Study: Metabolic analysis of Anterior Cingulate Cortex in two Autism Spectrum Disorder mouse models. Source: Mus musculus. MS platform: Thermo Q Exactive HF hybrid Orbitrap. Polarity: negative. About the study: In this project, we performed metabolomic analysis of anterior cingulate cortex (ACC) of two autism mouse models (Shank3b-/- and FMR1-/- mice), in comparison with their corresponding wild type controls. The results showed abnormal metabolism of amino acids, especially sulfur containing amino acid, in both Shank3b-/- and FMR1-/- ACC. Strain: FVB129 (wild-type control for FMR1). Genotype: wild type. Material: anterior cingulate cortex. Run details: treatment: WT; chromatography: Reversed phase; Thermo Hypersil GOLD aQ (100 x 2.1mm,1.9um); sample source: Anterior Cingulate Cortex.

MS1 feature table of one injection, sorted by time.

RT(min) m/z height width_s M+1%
14.04 257.176 9.9e4 15 -
14.06 283.228 6.4e5 6 19
14.06 358.297 1.4e5 8 -
14.07 301.167 1.1e6 5 15
14.07 327.164 1.1e6 6 19
14.07 313.239 5.1e5 6 -
14.07 263.202 4.6e5 4 -
14.07 315.255 3.8e5 5 -
14.07 361.188 3.0e5 5 -
14.07 890.593 2.9e5 55 58
14.07 225.223 2.9e5 4 -
14.07 375.094 2.2e5 5 -
14.07 385.316 1.7e5 6 -
14.07 284.224 1.5e5 4 -
14.07 436.205 1.1e5 24 -
14.09 591.413 3.0e5 5 -
14.09 791.566 2.6e5 47 -
14.09 507.135 9.7e4 9 -
14.10 443.066 2.2e5 57 -
14.10 381.251 1.7e5 33 -
14.10 321.093 1.1e5 11 -
14.12 305.180 3.4e5 5 -
14.12 322.276 3.4e5 8 -
14.12 323.260 3.0e5 6 -
14.12 746.515 1.9e5 45 -
14.12 336.254 1.5e5 4 -
14.12 382.354 1.3e5 6 -
14.12 223.007 1.0e5 39 -
14.13 841.581 1.1e6 59 36
14.13 421.227 7.5e5 4 -
14.13 384.312 7.1e5 10 -
14.13 324.292 2.7e5 10 -
14.13 666.061 2.3e5 5 61
14.13 382.296 2.0e5 9 -
14.13 371.317 1.9e5 4 -
14.13 430.355 1.7e5 5 -
14.13 116.952 1.3e5 44 -
14.15 498.153 9.1e5 40 42
14.15 287.223 7.6e5 5 -
14.15 321.221 4.1e5 4 -
14.15 325.275 2.8e5 6 -
14.15 685.322 1.4e5 5 -
14.15 375.201 9.8e4 15 -
14.17 151.020 2.9e5 190 -
14.17 360.222 2.7e5 4 -
14.17 385.217 1.6e5 17 -
14.17 321.294 1.4e5 15 -
14.17 382.348 1.1e5 11 -
14.18 321.211 5.4e5 5 -
14.20 541.179 5.6e5 5 -
14.20 381.088 3.2e5 10 -
14.20 419.122 2.6e5 5 -
14.20 381.177 1.8e5 11 -
14.20 163.841 1.7e5 26 -
14.20 367.286 1.7e5 5 -
14.21 522.263 1.9e5 4 -
14.21 498.264 1.4e5 4 -
14.21 321.085 1.4e5 13 -
14.21 726.546 1.4e5 30 -
14.21 492.230 1.2e5 20 -
14.23 239.060 9.5e5 6 -
14.23 337.186 6.5e5 17 24
14.23 331.250 3.5e5 5 -
14.23 585.205 3.2e5 5 -
14.23 319.228 2.8e5 5 -
14.23 224.028 2.5e5 4 -
14.23 165.041 2.0e5 4 -
14.24 790.563 5.4e5 47 -
14.24 671.321 1.9e5 8 -
14.24 629.231 1.8e5 4 -
14.24 410.248 1.0e5 13 -
14.24 338.208 1.0e5 15 -
14.26 283.228 8.0e5 6 18
14.26 299.260 5.8e5 5 -
14.26 481.258 3.9e5 5 -
14.26 526.316 3.6e5 6 -
14.26 452.279 2.2e5 6 -
14.26 186.974 1.3e5 41 -
14.27 204.091 2.2e5 94 -
14.27 375.275 2.2e5 4 -
14.29 661.385 7.2e5 5 -
14.29 381.074 4.6e5 13 -
14.29 705.412 4.2e5 5 -
14.29 381.160 3.6e5 28 -
14.29 441.180 2.8e5 21 33
14.29 501.148 2.2e5 6 -
14.29 454.056 1.9e5 6 -
14.29 165.838 1.6e5 38 -
14.30 423.116 8.8e5 6 18
14.30 407.188 7.6e5 6 -
14.30 387.148 7.0e5 32 29
14.30 651.377 5.5e5 4 -
14.30 489.247 3.5e5 38 -
14.30 673.359 3.4e5 4 -
14.30 647.385 3.0e5 4 -
14.30 441.105 2.9e5 4 -
14.30 395.154 2.8e5 4 -
14.30 749.438 2.6e5 4 -
14.30 617.429 2.3e5 5 -
14.30 377.232 2.3e5 17 -
14.30 725.362 1.7e5 6 -
14.30 379.193 1.6e5 5 -
14.30 386.151 1.4e5 29 -
14.30 106.278 1.4e5 4 -
14.30 479.119 1.3e5 4 -
14.30 506.138 1.1e5 11 -
14.32 549.145 2.1e5 32 -
14.33 383.221 1.0e6 8 -
14.33 434.238 9.3e5 5 41
14.33 643.290 6.8e5 5 -
14.33 658.420 2.8e5 5 -
14.33 462.255 1.3e5 29 -
14.35 450.263 7.7e5 6 -
14.35 293.212 3.4e5 7 -
14.35 327.127 3.4e5 5 -
14.35 371.153 2.7e5 4 -
14.35 894.461 2.1e5 7 -
14.35 420.244 1.5e5 34 -
14.35 116.906 1.3e5 31 -
14.35 321.302 9.7e4 6 -
14.36 309.205 8.1e5 5 -
14.36 142.068 6.4e5 6 -
14.36 481.236 4.9e5 5 -
14.36 563.418 4.7e5 4 -
14.36 409.245 4.6e5 36 -
14.36 289.220 4.5e5 5 -
14.36 333.226 4.3e5 5 -
14.36 568.024 3.8e5 5 -
14.36 403.164 3.6e5 4 -
14.36 115.898 3.2e5 25 -
14.36 152.996 3.2e5 6 -
14.36 142.071 3.0e5 5 -
14.36 115.924 2.7e5 10 -
14.36 487.254 2.7e5 39 -
14.36 257.213 2.6e5 13 -
14.36 142.319 1.8e5 4 -
14.36 532.258 1.2e5 44 -
14.38 299.260 8.4e5 5 -
14.38 386.238 6.0e5 4 -
14.38 668.194 2.9e5 5 -
14.38 625.188 2.4e5 7 -
14.38 459.138 2.1e5 29 -
14.38 492.123 1.4e5 34 -
14.38 481.207 1.3e5 33 -
14.38 192.019 1.1e5 9 -
14.40 748.530 9.4e5 21 -
14.40 445.240 5.6e5 29 36
14.40 599.418 4.7e5 4 33
14.40 381.340 3.4e5 12 -
14.40 473.153 3.0e5 32 -
14.40 868.690 2.9e5 20 -
14.40 478.295 2.5e5 5 -
14.40 445.136 2.2e5 4 -
14.40 536.237 1.8e5 23 -
14.40 371.066 1.8e5 4 -
14.40 792.574 1.8e5 34 -
14.40 321.244 1.6e5 15 -
14.40 567.226 1.5e5 36 -
14.41 354.244 5.7e5 5 -
14.41 488.251 5.1e5 34 -
14.41 464.251 1.4e5 9 -
14.41 203.035 1.2e5 4 -
14.43 381.080 6.1e5 12 21
14.43 445.174 1.8e5 8 -
14.43 321.089 1.8e5 12 -
14.43 238.038 1.3e5 6 -
14.44 1049.566 7.9e5 4 68
14.44 131.070 7.7e5 6 -
14.44 624.205 7.3e5 5 29
14.44 606.282 7.3e5 6 38
14.44 444.243 6.7e5 22 -
14.44 360.255 6.6e5 5 -
14.44 507.274 5.9e5 5 -
14.44 449.328 5.2e5 5 -
14.44 305.216 3.4e5 18 -
14.44 131.073 3.2e5 5 -
14.44 924.457 3.2e5 6 -
14.44 641.218 2.9e5 5 -
14.44 154.948 2.7e5 20 -
14.44 131.321 2.4e5 5 -
14.44 375.237 2.3e5 19 -
14.44 245.194 2.2e5 11 -
14.44 869.693 1.6e5 22 -
14.44 523.148 1.4e5 5 -
14.44 303.200 1.4e5 5 -
14.44 215.005 1.3e5 12 -
14.44 436.204 1.3e5 13 -
14.44 162.931 1.1e5 6 -
14.44 487.222 1.0e5 9 -
14.46 168.963 6.1e5 16 -
14.46 435.134 5.6e5 23 -
14.46 1025.567 4.4e5 4 -
14.46 115.899 2.7e5 8 -
14.46 506.349 2.7e5 4 -
14.46 640.221 1.9e5 4 -
14.46 421.240 1.7e5 23 -
14.46 463.252 1.6e5 27 -
14.46 874.472 1.5e5 12 -
14.46 519.156 1.5e5 32 -
14.46 750.537 1.3e5 6 -
14.46 223.007 1.2e5 10 -
14.47 381.191 7.7e5 10 -
14.47 695.313 5.8e5 5 35
14.47 431.155 4.3e5 37 -
14.47 383.292 3.5e5 4 -
14.47 125.070 3.2e5 5 -
14.47 600.204 2.7e5 4 -
14.47 418.248 2.0e5 22 -
14.47 469.225 1.6e5 8 -
14.47 356.281 1.6e5 7 -
14.47 650.368 1.3e5 4 -
14.47 129.092 1.2e5 6 -
14.49 552.311 4.8e5 4 -
14.49 319.228 3.9e5 10 -
14.49 325.275 3.4e5 7 -
14.49 582.282 3.3e5 5 -
14.49 200.990 2.9e5 19 -
14.49 846.624 2.8e5 33 -
14.49 642.342 2.6e5 5 -
14.49 769.379 2.6e5 5 -
14.49 531.231 2.5e5 35 -
14.49 430.158 2.3e5 30 -
14.49 612.331 2.3e5 5 -
14.49 431.317 2.2e5 4 -
14.49 439.237 1.9e5 24 -
14.49 537.234 1.7e5 20 -
14.49 548.148 1.4e5 34 -
14.49 763.327 1.4e5 7 -
14.50 381.243 5.6e5 12 -
14.50 388.286 4.8e5 5 -
14.50 311.205 4.3e5 5 -
14.50 115.943 3.4e5 13 -
14.50 430.178 3.3e5 4 -
14.50 403.196 3.0e5 45 -
14.50 324.192 2.8e5 12 -
14.50 352.323 2.1e5 6 -
14.50 864.577 2.0e5 40 -
14.50 260.957 1.5e5 25 -
14.50 837.540 1.4e5 6 -
14.50 423.261 1.3e5 8 -
14.52 589.433 9.4e5 4 37
14.52 412.344 6.8e5 6 -
14.52 359.242 6.7e5 6 -
14.52 358.246 5.2e5 5 -
14.52 315.235 5.0e5 7 -
14.52 381.072 4.6e5 8 -
14.52 619.447 4.4e5 6 -
14.52 736.263 3.9e5 6 -
14.52 353.143 3.8e5 5 -
14.52 392.235 3.6e5 16 -
14.52 429.180 3.3e5 4 -
14.52 341.251 3.1e5 4 -
14.52 737.263 3.0e5 8 -
14.52 397.237 2.8e5 7 -
14.52 457.237 2.7e5 6 -
14.52 419.244 2.6e5 23 -
14.52 764.525 2.5e5 18 -
14.52 433.238 2.2e5 9 -
14.52 397.169 2.0e5 5 -
14.52 346.247 2.0e5 29 -
14.52 321.296 1.9e5 10 -
14.52 382.351 1.9e5 8 -
14.52 472.211 1.8e5 24 -
14.52 432.156 1.7e5 24 -
14.53 528.310 5.2e5 6 -
14.53 749.533 5.1e5 18 -
14.53 608.322 4.6e5 5 -
14.53 712.405 4.0e5 5 -
14.53 618.343 3.6e5 6 -
14.53 680.343 2.6e5 7 -
14.53 464.129 2.6e5 17 -
14.53 193.016 2.0e5 20 -
14.53 457.206 1.8e5 12 -
14.53 134.993 1.7e5 25 -
14.53 858.478 1.6e5 4 -
14.53 388.256 1.5e5 6 -
14.53 179.000 1.3e5 11 -
14.55 463.226 5.3e5 4 -
14.55 421.204 4.5e5 5 -
14.55 882.535 3.4e5 4 -
14.55 353.216 3.2e5 8 -
14.55 726.422 2.9e5 4 -
14.55 505.138 2.6e5 30 -
14.57 347.243 8.2e5 23 -
14.57 818.592 7.4e5 57 41
14.57 380.260 6.9e5 4 -
14.57 679.408 6.8e5 4 -
14.57 381.342 5.6e5 5 -
14.57 661.400 5.6e5 4 -
14.57 309.244 2.4e5 5 -
14.57 480.142 2.0e5 18 -
14.57 321.086 1.9e5 6 -
14.57 490.126 1.5e5 30 -
14.58 367.232 3.1e5 4 -
14.58 720.374 2.7e5 7 -
14.60 473.207 1.1e6 20 -
14.60 449.219 7.7e5 10 -
14.60 846.567 6.8e5 3 -
14.60 435.203 5.5e5 21 -
14.60 471.209 5.4e5 32 -
14.60 870.566 5.3e5 5 -
14.60 708.410 5.0e5 4 -
14.60 888.625 3.0e5 13 -
14.61 747.470 1.1e6 4 68
14.61 692.444 1.1e6 3 -
14.61 229.197 1.0e6 3 -
14.61 431.265 1.0e6 3 -
14.61 503.196 1.0e6 5 -
14.61 414.187 9.5e5 17 -
14.61 741.427 9.1e5 4 -
14.61 405.212 8.6e5 14 -
14.61 615.464 8.1e5 4 -
14.61 721.473 7.9e5 3 -
14.61 239.060 7.6e5 4 -
14.61 418.231 7.1e5 19 -
14.61 447.274 7.0e5 4 -
14.61 954.625 6.7e5 3 -
14.61 505.193 6.4e5 4 -
14.61 281.228 5.8e5 3 -
14.61 364.203 5.8e5 13 -
14.61 297.223 5.7e5 4 -
14.61 162.359 5.4e5 3 -
14.61 694.395 3.9e5 5 -
14.61 504.195 1.2e6 4 -
14.61 347.259 1.0e6 2 -
14.61 461.251 5.9e5 3 -
14.61 381.354 5.6e5 6 -
14.61 249.186 4.8e5 5 -
14.61 394.234 4.4e5 18 -
14.61 182.979 2.8e5 22 -
14.63 325.168 1.1e6 5 -
14.63 496.269 8.6e5 5 -
14.63 451.254 7.0e5 3 -
14.63 366.202 6.8e5 10 -
14.63 349.224 4.8e5 18 -
14.63 434.207 4.7e5 9 -
14.64 774.536 8.6e5 16 -
14.64 684.459 8.5e5 5 -
14.64 285.244 7.1e5 8 -
14.65 481.333 6.5e5 4 -
14.65 420.229 4.0e5 15 -
14.66 723.469 1.1e6 4 -
14.66 1110.812 1.1e6 4 73
14.66 479.212 1.0e6 9 45
14.66 436.254 1.0e6 3 -
14.66 156.363 7.0e5 4 -
14.66 156.610 5.9e5 4 -
14.66 650.369 5.7e5 11 -
14.66 868.601 5.6e5 21 -
14.66 448.223 4.8e5 11 -
14.66 665.393 4.6e5 11 -
14.68 591.463 1.1e6 5 -
14.68 479.141 1.1e6 5 -
14.68 285.223 8.3e5 4 -
14.68 625.155 7.2e5 4 -
14.68 455.211 6.8e5 8 -
14.68 722.478 5.8e5 9 -
14.68 690.398 4.5e5 8 -
14.68 783.399 3.9e5 5 -
14.69 465.125 1.1e6 6 -
14.69 522.221 1.1e6 5 -
14.69 478.214 8.3e5 11 -
14.69 713.353 7.3e5 5 -
14.69 582.342 3.8e5 6 -
14.69 171.103 3.5e5 15 -
14.70 583.474 1.1e6 2 -
14.70 357.169 1.1e6 8 -
14.70 502.294 1.1e6 5 -
14.70 605.456 1.1e6 3 -
14.70 526.295 1.1e6 7 -
14.70 620.357 4.3e5 11 -
14.70 101.934 3.8e5 7 -
14.70 115.943 3.3e5 10 -
14.70 399.170 6.7e5 3 -
14.70 699.418 6.3e5 5 64
14.70 499.217 3.9e5 4 -
14.70 280.869 3.6e5 3 -
14.70 846.623 3.4e5 12 -
14.70 115.040 2.1e5 10 -
14.72 108.997 9.4e5 31 -
14.72 378.219 8.6e5 4 -
14.72 638.368 8.0e5 4 -
14.72 384.261 7.5e5 4 -
14.72 341.251 6.5e5 5 -
14.72 497.155 6.4e5 3 -
14.72 827.645 5.7e5 3 -
14.72 456.194 4.7e5 3 -
14.72 136.892 3.8e5 13 -
14.72 404.215 3.7e5 4 -
14.72 168.963 3.5e5 4 -
14.72 439.236 3.3e5 4 -
14.72 200.990 3.2e5 4 -
14.73 578.347 5.8e5 11 -
14.73 680.236 5.6e5 4 58
14.73 638.332 3.6e5 5 -
14.73 437.238 3.2e5 4 -
14.73 167.019 2.4e5 8 -
14.75 817.581 1.1e6 14 -
14.75 437.292 8.2e5 5 -
14.75 726.422 6.7e5 6 37
